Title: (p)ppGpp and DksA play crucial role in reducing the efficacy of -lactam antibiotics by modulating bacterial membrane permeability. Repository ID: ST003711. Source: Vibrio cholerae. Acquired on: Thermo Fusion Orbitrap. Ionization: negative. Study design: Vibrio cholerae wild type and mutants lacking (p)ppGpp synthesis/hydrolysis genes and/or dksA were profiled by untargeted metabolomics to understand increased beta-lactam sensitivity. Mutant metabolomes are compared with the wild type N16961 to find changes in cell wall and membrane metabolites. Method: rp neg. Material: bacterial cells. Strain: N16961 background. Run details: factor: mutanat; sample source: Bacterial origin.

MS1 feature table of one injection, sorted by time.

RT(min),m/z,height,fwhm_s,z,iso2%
4.09,193.0354,3.9e3,25,-,-
4.09,259.0227,3.6e3,19,-,-
4.09,184.9504,3.1e3,11,-,-
4.09,211.9466,3.0e3,9,-,-
4.12,319.0655,3.4e4,16,-,-
4.12,128.9594,2.7e4,23,-,-
4.12,231.0446,2.5e4,7,-,-
4.12,303.9137,2.4e4,114,-,-
4.12,229.8743,2.4e4,154,-,-
4.12,125.8730,1.4e4,25,-,-
4.12,127.8701,7.9e3,23,-,-
4.12,142.9960,6.1e3,48,-,-
4.12,242.8876,5.3e3,53,-,-
4.12,146.0457,5.1e3,11,-,-
4.12,520.9105,4.9e3,18,-,-
4.12,324.5293,4.2e3,11,-,-
4.12,162.8933,4.2e3,12,-,-
4.12,233.9470,4.1e3,14,-,-
4.12,375.8438,3.3e3,9,-,-
4.15,252.9164,2.8e4,110,-,-
4.15,662.2168,2.4e4,9,1,-
4.15,288.1567,1.3e4,11,-,-
4.15,150.9828,1.2e4,137,-,-
4.15,205.9358,1.0e4,25,-,-
4.15,197.8898,9.0e3,27,-,-
4.15,208.9365,7.7e3,16,-,-
4.15,114.9896,6.3e3,19,-,-
4.15,232.8588,4.8e3,23,-,-
4.15,361.8723,4.3e3,18,-,-
4.15,131.9442,3.9e3,23,-,-
4.15,393.8499,3.6e3,9,-,-
4.15,343.8672,3.6e3,12,-,-
4.15,182.9193,3.2e3,12,-,-
4.18,205.8397,3.2e4,25,-,-
4.18,132.8677,2.7e4,67,-,-
4.18,332.1465,2.1e4,7,-,-
4.18,197.8079,2.0e4,27,-,-
4.18,146.9233,1.9e4,204,-,-
4.18,236.9296,1.5e4,103,-,-
4.18,199.8050,1.1e4,27,-,-
4.18,170.8708,8.7e3,92,-,-
4.18,277.8769,7.3e3,46,-,-
4.18,141.8679,6.9e3,39,-,-
4.18,460.8558,6.3e3,18,-,-
4.18,253.8269,6.2e3,42,-,-
4.18,256.8221,5.6e3,50,-,-
4.18,282.8413,5.4e3,28,-,-
4.18,232.9351,5.0e3,211,-,-
4.18,101.9336,3.9e3,14,-,-
4.18,172.8320,3.5e3,14,-,-
4.18,155.0348,3.3e3,18,-,-
4.21,207.8368,3.2e4,23,-,-
4.21,560.1454,2.1e4,7,-,-
4.21,112.9991,1.7e4,115,-,-
4.21,127.0399,1.6e4,9,-,-
4.21,375.8781,1.6e4,23,-,-
4.21,136.8629,8.2e3,25,-,-
4.21,560.6469,6.6e3,16,-,-
4.21,421.8837,6.4e3,23,-,-
4.21,327.8594,6.3e3,28,-,-
4.21,173.5500,6.2e3,19,-,-
4.21,161.8497,5.6e3,23,-,-
4.21,196.9439,4.4e3,39,-,-
4.21,332.9221,4.3e3,16,-,-
4.21,147.9700,4.1e3,11,-,-
4.21,143.8650,4.0e3,23,-,-
4.21,284.8383,3.9e3,23,-,-
4.21,537.9006,3.9e3,16,-,-
4.21,507.8760,3.9e3,19,-,-
4.21,379.9312,3.9e3,16,-,-
4.21,511.7924,3.7e3,23,-,-
4.21,186.8976,3.0e3,18,-,-
4.24,243.8995,2.3e4,23,-,-
4.24,134.8647,1.7e4,158,-,-
4.24,354.1057,1.5e4,27,-,-
4.24,209.8338,1.1e4,23,-,-
4.24,103.9200,8.3e3,19,-,-
4.24,292.9089,7.9e3,25,-,-
4.24,184.9159,6.4e3,53,-,-
4.24,391.8969,6.2e3,16,-,-
4.24,325.9013,5.9e3,135,-,-
4.24,368.8900,5.1e3,19,-,-
4.24,514.8934,4.5e3,18,-,-
4.24,163.8468,4.5e3,18,-,-
4.24,403.8786,4.4e3,19,-,-
4.24,387.1146,3.1e3,21,-,-
4.27,259.8163,2.9e4,25,-,-
4.27,442.0527,2.9e4,19,-,-
4.27,195.8108,1.7e4,27,-,-
4.27,791.2595,1.1e4,9,-,-
4.27,468.5084,9.2e3,34,-,-
4.27,245.8949,8.7e3,50,-,-
4.27,442.5541,7.2e3,9,-,-
4.27,374.1571,7.0e3,9,-,-
4.27,420.8413,6.1e3,60,-,-
4.27,172.8678,5.6e3,149,-,-
4.27,400.1112,5.4e3,27,-,-
4.27,374.9068,5.1e3,19,-,-
4.27,304.9141,4.8e3,18,-,-
4.27,417.1013,4.7e3,14,-,-
